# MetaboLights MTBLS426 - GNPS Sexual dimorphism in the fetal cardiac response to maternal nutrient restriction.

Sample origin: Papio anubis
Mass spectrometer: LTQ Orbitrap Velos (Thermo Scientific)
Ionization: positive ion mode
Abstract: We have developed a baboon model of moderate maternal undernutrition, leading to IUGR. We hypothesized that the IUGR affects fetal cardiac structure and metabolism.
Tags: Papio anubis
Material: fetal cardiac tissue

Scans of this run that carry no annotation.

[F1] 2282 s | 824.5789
<pre>
(184.0606, 14)
(433.4734, 2)
(625.7549, 2)
(639.6418, 2)
(641.6268, 11)
(672.7010, 2)
(683.6620, 7)
(764.7382, 12)
(765.6472, 85)
(766.6675, 3)
(781.7202, 6)
(788.7811, 3)
(792.7949, 2)
(806.7231, 100)
(807.3890, 2)
</pre>

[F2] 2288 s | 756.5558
<pre>
(183.9993, 100)
(361.3658, 2)
(364.3101, 3)
(393.3465, 3)
(460.3619, 2)
(493.5024, 3)
(496.4834, 3)
(516.4120, 2)
(597.6321, 2)
(615.5539, 75)
(637.5688, 4)
(696.5937, 6)
(697.5136, 23)
(698.6354, 8)
(720.6089, 2)
(738.6094, 14)
</pre>

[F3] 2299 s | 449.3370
<pre>
(153.1202, 6)
(155.1349, 4)
(213.0799, 6)
(233.1794, 4)
(248.2536, 5)
(267.3109, 5)
(271.1793, 4)
(277.8433, 5)
(279.2641, 3)
(283.2046, 5)
(289.2972, 4)
(293.2924, 6)
(315.3710, 6)
(335.4113, 4)
(372.3672, 3)
(375.3744, 5)
(383.4533, 4)
(389.3258, 33)
(391.4062, 9)
(407.1074, 9)
(408.3265, 6)
(413.4696, 30)
(414.5015, 4)
(417.3462, 5)
(419.4743, 8)
(431.4139, 100)
(432.4376, 16)
(440.3014, 12)
</pre>

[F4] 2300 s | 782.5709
<pre>
(184.0503, 100)
(184.8091, 2)
(522.5728, 2)
(641.7378, 40)
(723.5972, 5)
(764.6846, 22)
</pre>

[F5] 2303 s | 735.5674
<pre>
(184.0212, 74)
(479.4505, 16)
(611.7009, 6)
(717.7244, 100)
</pre>

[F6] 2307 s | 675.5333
<pre>
(124.9996, 2)
(184.0732, 100)
(185.0768, 29)
(186.0776, 12)
</pre>

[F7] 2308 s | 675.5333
<pre>
(184.0191, 100)
(185.0555, 32)
(186.0173, 18)
(615.6380, 2)
(617.6074, 3)
(627.2482, 2)
(639.6555, 3)
(657.7026, 22)
(658.5532, 3)
</pre>

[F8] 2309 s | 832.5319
<pre>
(184.0580, 11)
(395.4745, 13)
(465.5375, 11)
(518.5530, 7)
(519.5460, 93)
(531.5898, 35)
(545.6323, 17)
(547.5466, 11)
(555.7206, 9)
(573.5936, 40)
(591.6232, 9)
(628.5063, 8)
(642.5466, 75)
(647.7554, 27)
(654.5975, 26)
(660.6875, 9)
(672.6662, 25)
(682.7379, 9)
(686.5079, 16)
(691.7218, 43)
(764.8058, 9)
(773.6783, 13)
(780.7365, 11)
(782.6801, 18)
(796.8352, 12)
(800.7139, 31)
(814.7174, 100)
(815.8089, 7)
</pre>

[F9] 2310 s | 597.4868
<pre>
(257.2571, 3)
(267.2511, 4)
(311.3101, 19)
(313.3018, 100)
(341.3694, 3)
(367.3600, 4)
(499.4785, 2)
(515.7672, 2)
(516.5001, 3)
(537.4325, 3)
(539.6160, 2)
(541.4462, 2)
(579.6528, 10)
(580.5648, 3)
(589.0659, 3)
</pre>

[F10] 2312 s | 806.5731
<pre>
(184.0417, 100)
(446.4563, 2)
(538.4002, 4)
(548.5115, 2)
(566.4142, 27)
(603.9473, 2)
(621.6584, 30)
(623.8060, 3)
(647.9353, 3)
(663.6781, 2)
(665.7209, 33)
(667.9504, 2)
(683.6805, 2)
(695.7672, 5)
(746.8379, 3)
(747.7652, 14)
(748.8674, 6)
(756.7762, 10)
(757.6265, 3)
(763.7306, 5)
(774.7666, 31)
(777.4672, 3)
(788.6768, 64)
(789.4267, 3)
</pre>

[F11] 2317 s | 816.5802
<pre>
(184.0174, 28)
(310.3727, 3)
(519.5657, 2)
(602.4835, 4)
(620.5374, 3)
(631.8347, 5)
(633.7301, 2)
(639.6414, 9)
(642.6075, 4)
(657.7239, 4)
(660.5342, 2)
(666.6016, 4)
(675.6540, 17)
(696.6613, 2)
(716.6743, 11)
(737.6391, 3)
(739.7504, 9)
(755.7072, 8)
(757.7561, 6)
(758.8506, 3)
(766.8138, 3)
(778.8969, 2)
(780.7388, 13)
(782.7199, 8)
(784.7762, 5)
(798.6744, 100)
(799.8314, 3)
</pre>

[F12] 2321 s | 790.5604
<pre>
(183.9920, 9)
(605.6216, 100)
(649.6335, 15)
(731.7870, 2)
(754.8426, 3)
(756.7100, 8)
(772.6251, 32)
(773.5876, 2)
(781.7024, 2)
</pre>

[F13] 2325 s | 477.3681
<pre>
(219.1280, 6)
(227.1744, 11)
(270.3168, 7)
(279.1672, 11)
(309.3436, 8)
(311.3379, 9)
(331.2871, 8)
(333.7597, 6)
(361.1900, 21)
(379.2942, 12)
(389.3360, 8)
(392.3584, 6)
(397.2878, 8)
(401.4214, 15)
(409.7730, 6)
(417.2668, 43)
(418.0922, 12)
(419.1722, 8)
(420.2687, 11)
(422.4769, 8)
(434.4890, 8)
(435.4540, 13)
(442.5258, 13)
(445.4774, 17)
(457.1840, 6)
(459.4284, 100)
(460.4562, 58)
(469.3309, 9)
</pre>

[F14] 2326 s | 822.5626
<pre>
(184.0133, 13)
(639.6722, 11)
(681.6038, 3)
(762.1331, 2)
(763.6092, 100)
(779.7373, 3)
(804.7499, 15)
</pre>

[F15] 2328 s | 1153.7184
<pre>
(265.2771, 6)
(290.0743, 3)
(502.7073, 9)
(503.6911, 9)
(504.5659, 12)
(520.7650, 6)
(521.6042, 6)
(522.2776, 3)
(523.1636, 7)
(641.7668, 6)
(683.7479, 30)
(684.7738, 11)
(738.2714, 6)
(817.0910, 12)
(844.7026, 6)
(845.7892, 21)
(846.8060, 100)
(873.5677, 7)
(906.1175, 5)
(916.2749, 5)
(943.8152, 6)
(964.5334, 8)
(1013.7012, 17)
(1032.8358, 7)
(1055.7290, 5)
(1073.7156, 5)
(1109.8795, 8)
(1121.7271, 4)
</pre>

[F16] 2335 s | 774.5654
<pre>
(183.9840, 27)
(615.6168, 4)
(633.6063, 94)
(713.7745, 2)
(738.7216, 3)
(756.6464, 100)
(757.7048, 4)
</pre>

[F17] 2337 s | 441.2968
<pre>
(122.0052, 10)
(128.9981, 19)
(171.1976, 10)
(181.0544, 12)
(185.1080, 9)
(193.1003, 10)
(227.2437, 16)
(267.3085, 9)
(269.2600, 8)
(287.2540, 10)
(288.3424, 9)
(301.3726, 45)
(306.2620, 8)
(315.2594, 100)
(341.6718, 12)
(377.4250, 9)
(379.3387, 12)
(381.4052, 24)
(389.7360, 11)
(398.4438, 18)
(399.3907, 27)
(409.3586, 12)
(410.8510, 20)
(413.1898, 10)
(417.1771, 8)
(421.9982, 11)
(423.4453, 66)
(424.3102, 26)
</pre>

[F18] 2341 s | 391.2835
<pre>
(71.0683, 11)
(113.0364, 23)
(148.9735, 100)
(166.9653, 24)
(261.1707, 13)
(279.1810, 84)
</pre>

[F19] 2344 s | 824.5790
<pre>
(183.9704, 12)
(641.6804, 19)
(665.6991, 3)
(683.5677, 9)
(684.5706, 7)
(764.5803, 5)
(765.6016, 100)
(766.3195, 5)
(781.7004, 3)
(806.0410, 3)
(806.6830, 56)
</pre>

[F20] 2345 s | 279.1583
<pre>
(146.1450, 2)
(149.0087, 29)
(152.0565, 3)
(167.1097, 28)
(205.1717, 100)
(233.2243, 3)
(243.2184, 3)
(251.2880, 2)
(261.2711, 15)
(262.2828, 5)
</pre>

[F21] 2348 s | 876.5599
<pre>
(287.0304, 9)
(424.4102, 11)
(443.3994, 10)
(464.8632, 12)
(621.5193, 12)
(691.6879, 63)
(699.1224, 9)
(703.6202, 12)
(716.7086, 26)
(728.8192, 11)
(730.7402, 48)
(753.5756, 10)
(757.9300, 11)
(778.6664, 16)
(781.0412, 16)
(782.7252, 14)
(789.6240, 100)
(791.6456, 14)
(794.8071, 20)
(812.6594, 10)
(816.8232, 11)
(817.7969, 31)
(818.9033, 15)
(823.7712, 14)
(826.8347, 12)
(841.8096, 13)
(854.6276, 32)
(858.7950, 73)
</pre>

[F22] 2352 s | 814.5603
<pre>
(184.0543, 14)
(341.3930, 4)
(461.3494, 7)
(485.3078, 4)
(522.3939, 4)
(562.4672, 7)
(629.6863, 41)
(655.6895, 4)
(673.6910, 38)
(674.6149, 6)
(692.5641, 5)
(698.6888, 5)
(752.9806, 4)
(754.7531, 5)
(755.6451, 33)
(756.5563, 6)
(762.7292, 4)
(764.6132, 9)
(765.6268, 5)
(770.5178, 9)
(771.8604, 6)
(778.7800, 12)
(780.7221, 7)
(782.5726, 6)
(784.1681, 8)
(795.7682, 6)
(796.7184, 100)
(797.5367, 10)
</pre>

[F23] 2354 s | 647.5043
<pre>
(153.0760, 6)
(154.9739, 9)
(159.1622, 11)
(163.1136, 8)
(169.0624, 14)
(184.0567, 100)
(187.1479, 8)
(203.1048, 15)
(233.1638, 9)
(235.1956, 12)
(247.1984, 8)
(253.2069, 20)
(263.2820, 8)
(319.3376, 19)
(321.3596, 13)
(337.3608, 58)
(361.3252, 10)
(365.2675, 13)
(505.7881, 7)
(546.2308, 9)
(549.6765, 8)
(560.5184, 8)
(587.5082, 10)
(591.5230, 10)
(625.4072, 15)
(626.2665, 8)
(629.7357, 86)
(630.7702, 8)
</pre>

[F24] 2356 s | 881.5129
<pre>
(282.9742, 81)
(339.1674, 2)
(439.2770, 4)
(527.3921, 7)
(534.9813, 2)
(541.3591, 2)
(545.1622, 2)
(599.6105, 33)
(601.4728, 10)
(619.4307, 13)
(621.5850, 100)
(624.2994, 2)
(638.6710, 3)
(639.6398, 9)
(719.5063, 5)
(737.6996, 3)
(751.7841, 3)
(762.4066, 3)
(794.6626, 3)
(796.6790, 5)
(821.5974, 10)
(822.5750, 4)
(825.4310, 2)
(845.7255, 2)
(863.4866, 13)
</pre>

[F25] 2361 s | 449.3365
<pre>
(125.0892, 5)
(142.1337, 3)
(207.2285, 7)
(222.8968, 5)
(291.2215, 16)
(295.2972, 6)
(308.1794, 6)
(313.3111, 5)
(314.7792, 18)
(319.1015, 13)
(337.2814, 4)
(349.3208, 7)
(353.9318, 5)
(364.1061, 10)
(387.4373, 4)
(389.3754, 50)
(391.3549, 11)
(393.2882, 13)
(395.4661, 5)
(405.2666, 8)
(406.3667, 7)
(407.4757, 30)
(417.3702, 9)
(418.6584, 4)
(431.4942, 100)
(432.2552, 6)
(433.5216, 3)
(440.6640, 20)
</pre>

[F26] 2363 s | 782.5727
<pre>
(184.0340, 72)
(516.4811, 3)
(524.5239, 2)
(542.3934, 64)
(544.5249, 4)
(597.6570, 6)
(623.7576, 4)
(639.7311, 2)
(640.7310, 4)
(641.6276, 67)
(723.6439, 11)
(739.6901, 3)
(746.7977, 3)
(764.6818, 100)
(765.7249, 3)
</pre>

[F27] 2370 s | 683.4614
<pre>
(184.0448, 42)
(319.1837, 32)
(335.6767, 37)
(341.2892, 23)
(365.4509, 33)
(388.3835, 21)
(410.4364, 18)
(429.1625, 33)
(508.2703, 33)
(531.4309, 28)
(539.4605, 17)
(550.8216, 22)
(553.4478, 15)
(557.1455, 23)
(563.6497, 91)
(569.4634, 24)
(585.7599, 66)
(607.7975, 15)
(619.4674, 21)
(623.5891, 25)
(625.6394, 43)
(630.2741, 18)
(638.3316, 18)
(639.8523, 20)
(664.9252, 30)
(665.6005, 100)
(666.5760, 83)
(673.8923, 15)
</pre>

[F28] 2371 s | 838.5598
<pre>
(184.0657, 8)
(402.3357, 5)
(545.3644, 4)
(586.6100, 4)
(602.5777, 5)
(652.5867, 5)
(653.6774, 100)
(655.6900, 8)
(661.6750, 8)
(679.7169, 7)
(696.9836, 6)
(697.6258, 10)
(715.7570, 4)
(719.6815, 6)
(740.7633, 6)
(751.5964, 5)
(753.7589, 4)
(761.7366, 7)
(764.6336, 4)
(777.5222, 4)
(778.8475, 20)
(779.6501, 60)
(780.7458, 7)
(795.6514, 48)
(802.6989, 5)
(806.7006, 13)
(820.2304, 15)
(820.8566, 34)
</pre>

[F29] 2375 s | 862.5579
<pre>
(336.3330, 11)
(520.5139, 9)
(584.4702, 12)
(624.2193, 10)
(644.5813, 22)
(661.7568, 19)
(677.7048, 28)
(678.6863, 10)
(716.6674, 12)
(721.6582, 10)
(739.5749, 10)
(774.7179, 11)
(775.7097, 12)
(785.6566, 10)
(803.5778, 77)
(804.3171, 9)
(807.7761, 17)
(812.7783, 21)
(813.7201, 16)
(818.9783, 14)
(819.8295, 35)
(822.9615, 10)
(826.5366, 10)
(830.7624, 9)
(832.9695, 10)
(844.7271, 100)
(845.7626, 11)
(855.5589, 15)
</pre>

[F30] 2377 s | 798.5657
<pre>
(184.0176, 38)
(615.7192, 4)
(639.7270, 3)
(657.6382, 40)
(738.9465, 3)
(739.6545, 26)
(762.6884, 3)
(780.6815, 100)
</pre>

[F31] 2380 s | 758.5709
<pre>
(184.0034, 38)
(367.1698, 2)
(518.3655, 16)
(573.6675, 6)
(617.6039, 18)
(635.6080, 3)
(699.6224, 5)
(740.6559, 100)
(741.6370, 4)
(750.2164, 2)
</pre>

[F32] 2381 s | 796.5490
<pre>
(183.9951, 68)
(246.2969, 2)
(312.2166, 3)
(392.4207, 4)
(405.3222, 2)
(480.4719, 2)
(483.4236, 3)
(512.3959, 2)
(557.5897, 2)
(613.7376, 23)
(627.6033, 2)
(644.4645, 2)
(655.6818, 21)
(671.7229, 3)
(673.7681, 2)
(696.6900, 3)
(698.8768, 9)
(708.5920, 8)
(719.6216, 2)
(723.5159, 5)
(736.0119, 3)
(737.5821, 100)
(738.7046, 17)
(743.7106, 2)
(760.7428, 4)
(764.6738, 5)
(778.7368, 59)
(779.6992, 11)
</pre>

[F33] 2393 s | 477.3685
<pre>
(221.1095, 8)
(255.1583, 13)
(269.3015, 11)
(314.3219, 6)
(319.3462, 9)
(340.1185, 6)
(348.9389, 6)
(377.8611, 12)
(381.1162, 6)
(403.4227, 30)
(412.4693, 7)
(417.3711, 30)
(418.4192, 11)
(422.5085, 7)
(423.3750, 7)
(427.4419, 18)
(428.7205, 7)
(435.3215, 17)
(445.4846, 79)
(446.5329, 9)
(449.5032, 13)
(450.4377, 8)
(456.1084, 6)
(459.3952, 100)
(460.5118, 70)
(461.6504, 14)
(468.0968, 13)
(469.7597, 18)
</pre>

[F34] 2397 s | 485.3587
<pre>
(217.1663, 1)
(279.9331, 1)
(367.0811, 1)
(380.9552, 1)
(404.4054, 1)
(425.3642, 7)
(426.3673, 2)
(485.3600, 100)
</pre>

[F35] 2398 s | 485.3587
<pre>
(125.0873, 4)
(177.0774, 3)
(246.1613, 3)
(255.1456, 5)
(270.3145, 3)
(271.2241, 3)
(305.2831, 5)
(353.2813, 3)
(355.0877, 3)
(380.2149, 3)
(381.3967, 7)
(387.3472, 3)
(395.4640, 3)
(402.4830, 3)
(411.4987, 3)
(425.4591, 100)
(426.5250, 38)
(427.3340, 16)
(437.7549, 6)
(439.4749, 4)
(442.4720, 10)
(449.4332, 5)
(457.7130, 6)
(458.6985, 4)
(463.1226, 5)
(467.5395, 30)
(468.5084, 10)
(476.6696, 6)
</pre>

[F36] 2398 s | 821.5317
<pre>
(100.1007, 4)
(129.9296, 4)
(135.0556, 4)
(144.1235, 4)
(146.9825, 5)
(173.8470, 4)
(184.0732, 98)
(185.0777, 10)
(262.7313, 4)
(287.2645, 4)
(337.2729, 8)
(339.2867, 8)
(373.0366, 5)
(385.2759, 8)
(444.0481, 4)
(462.4841, 4)
(471.9414, 5)
(531.5419, 4)
(611.1393, 4)
(637.4780, 16)
(638.4824, 100)
(649.5135, 8)
(680.4931, 10)
(682.6318, 4)
(684.4774, 5)
(709.2711, 4)
(762.4797, 21)
(812.7574, 5)
</pre>

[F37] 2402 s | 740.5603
<pre>
(184.0241, 100)
(480.5750, 3)
(500.3549, 10)
(599.6049, 57)
(616.7444, 3)
(681.7357, 8)
(722.8096, 9)
(723.6902, 7)
</pre>

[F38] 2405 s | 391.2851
<pre>
(113.0420, 25)
(148.9625, 100)
(166.9815, 20)
(260.9850, 11)
(279.1165, 87)
(373.4265, 8)
</pre>

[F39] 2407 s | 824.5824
<pre>
(184.0355, 13)
(558.2861, 2)
(641.6492, 11)
(665.7151, 2)
(683.7064, 6)
(684.6018, 3)
(704.7432, 2)
(765.5240, 100)
(766.3218, 4)
(781.6530, 5)
(788.7115, 5)
(806.6251, 95)
(824.5902, 18)
</pre>

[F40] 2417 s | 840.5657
<pre>
(184.0893, 42)
(198.9523, 6)
(392.4338, 5)
(503.2718, 5)
(623.5917, 13)
(651.2672, 5)
(653.7040, 6)
(654.9616, 12)
(655.7124, 59)
(657.6771, 14)
(663.0752, 6)
(664.8326, 7)
(684.2559, 11)
(699.6716, 19)
(714.9254, 5)
(748.8384, 5)
(753.7278, 7)
(766.5229, 24)
(780.6175, 31)
(781.6445, 56)
(790.9681, 7)
(797.6485, 16)
(798.4811, 8)
(804.5992, 7)
(805.9172, 5)
(806.7352, 6)
(822.6506, 100)
(823.6262, 5)
</pre>

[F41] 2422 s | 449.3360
<pre>
(141.9851, 5)
(211.1241, 5)
(218.1935, 5)
(227.1956, 7)
(283.2395, 5)
(291.2465, 4)
(295.1292, 13)
(303.3083, 5)
(305.2946, 5)
(307.2730, 8)
(319.1439, 5)
(327.7125, 5)
(336.0758, 4)
(344.3824, 5)
(352.8124, 7)
(361.3212, 10)
(371.4354, 4)
(389.3533, 15)
(393.4699, 10)
(395.3260, 6)
(403.4521, 6)
(404.4676, 11)
(413.3239, 19)
(415.2182, 5)
(421.4460, 5)
(431.3932, 100)
(432.3619, 20)
(433.1656, 26)
</pre>

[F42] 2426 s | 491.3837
<pre>
(207.0808, 6)
(224.1349, 8)
(239.1238, 3)
(299.3245, 14)
(304.9117, 7)
(309.3733, 7)
(321.3303, 9)
(331.3127, 5)
(333.2028, 5)
(337.3485, 8)
(341.3596, 31)
(381.3622, 9)
(385.3498, 10)
(396.3074, 4)
(415.5013, 5)
(417.4321, 9)
(424.3245, 6)
(425.1953, 5)
(433.9402, 23)
(435.3286, 10)
(451.2365, 4)
(455.4177, 4)
(456.4909, 8)
(457.4979, 9)
(459.5043, 9)
(473.4676, 100)
(482.6621, 11)
(483.5169, 19)
</pre>

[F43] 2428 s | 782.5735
<pre>
(183.9586, 39)
(390.2664, 2)
(393.2258, 2)
(542.4621, 26)
(597.5637, 16)
(619.8732, 2)
(641.5629, 51)
(642.6196, 2)
(722.5281, 2)
(723.6060, 21)
(739.6333, 3)
(746.8008, 3)
(764.6142, 100)
(765.6488, 2)
</pre>

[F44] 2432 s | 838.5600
<pre>
(184.0088, 13)
(449.4713, 5)
(535.2940, 5)
(544.4993, 9)
(582.5325, 6)
(594.4807, 7)
(625.6659, 5)
(653.7551, 100)
(655.6689, 14)
(693.7681, 8)
(697.0981, 10)
(697.7760, 12)
(715.7494, 9)
(740.8640, 7)
(750.8455, 6)
(751.6628, 4)
(761.7574, 8)
(775.7111, 5)
(776.6650, 5)
(778.7270, 8)
(779.7079, 66)
(780.6841, 5)
(791.6909, 9)
(795.6239, 32)
(796.4586, 6)
(806.8434, 13)
(820.7380, 58)
(821.7737, 8)
</pre>

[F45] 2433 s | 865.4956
<pre>
(124.9376, 1)
(176.9923, 1)
(184.0735, 1)
(373.2096, 1)
(463.2194, 6)
(481.2294, 6)
(509.2036, 11)
(527.2136, 9)
(537.2560, 1)
(583.2440, 1)
(682.5094, 1)
(791.4456, 11)
(865.4953, 100)
</pre>

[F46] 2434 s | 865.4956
<pre>
(463.2394, 53)
(464.2320, 7)
(481.2635, 8)
(509.2445, 100)
(510.2576, 14)
(527.2462, 9)
(780.6624, 4)
(791.5388, 31)
(805.6493, 4)
(806.6356, 4)
(847.6070, 6)
(848.6281, 2)
</pre>

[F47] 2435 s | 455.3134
<pre>
(142.0180, 14)
(155.0189, 6)
(211.1463, 9)
(229.0803, 8)
(239.1198, 8)
(265.0844, 10)
(273.0903, 10)
(283.1800, 9)
(284.0949, 10)
(301.2856, 11)
(311.3645, 26)
(315.3066, 53)
(316.1770, 21)
(329.2611, 75)
(340.3365, 17)
(355.3706, 6)
(370.4067, 12)
(383.4129, 26)
(395.3406, 49)
(396.3514, 11)
(397.4223, 20)
(409.2837, 18)
(413.4513, 30)
(420.3597, 7)
(436.4788, 9)
(437.4951, 100)
(438.4986, 68)
(446.9619, 16)
</pre>

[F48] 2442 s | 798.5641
<pre>
(184.0067, 50)
(392.4070, 3)
(407.3029, 4)
(540.5381, 2)
(558.4204, 4)
(578.4843, 4)
(615.6375, 11)
(618.5620, 4)
(639.6598, 3)
(657.6555, 12)
(737.8167, 3)
(739.0242, 9)
(739.6552, 100)
(740.7267, 6)
(762.6893, 5)
(780.6475, 75)
</pre>

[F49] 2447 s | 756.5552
<pre>
(184.0346, 100)
(364.4252, 3)
(393.3625, 3)
(480.4993, 2)
(496.4052, 2)
(502.4317, 3)
(516.4217, 18)
(598.4954, 2)
(615.5685, 56)
(628.7614, 2)
(659.5408, 2)
(695.9042, 3)
(696.9371, 2)
(697.7549, 11)
(698.6328, 5)
(713.5485, 5)
(720.6671, 6)
(738.1234, 3)
(738.7417, 9)
</pre>

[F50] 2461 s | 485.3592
<pre>
(341.4038, 3)
(425.4045, 100)
(426.4901, 32)
(427.3694, 6)
(442.9868, 3)
(466.6573, 4)
(467.4726, 14)
(468.4195, 8)
(476.5745, 4)
</pre>

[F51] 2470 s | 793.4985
<pre>
(95.0853, 2)
(176.9920, 4)
(184.0732, 31)
(185.0768, 3)
(195.0027, 100)
(263.2372, 2)
(513.2572, 3)
(599.5024, 17)
(621.4853, 9)
</pre>
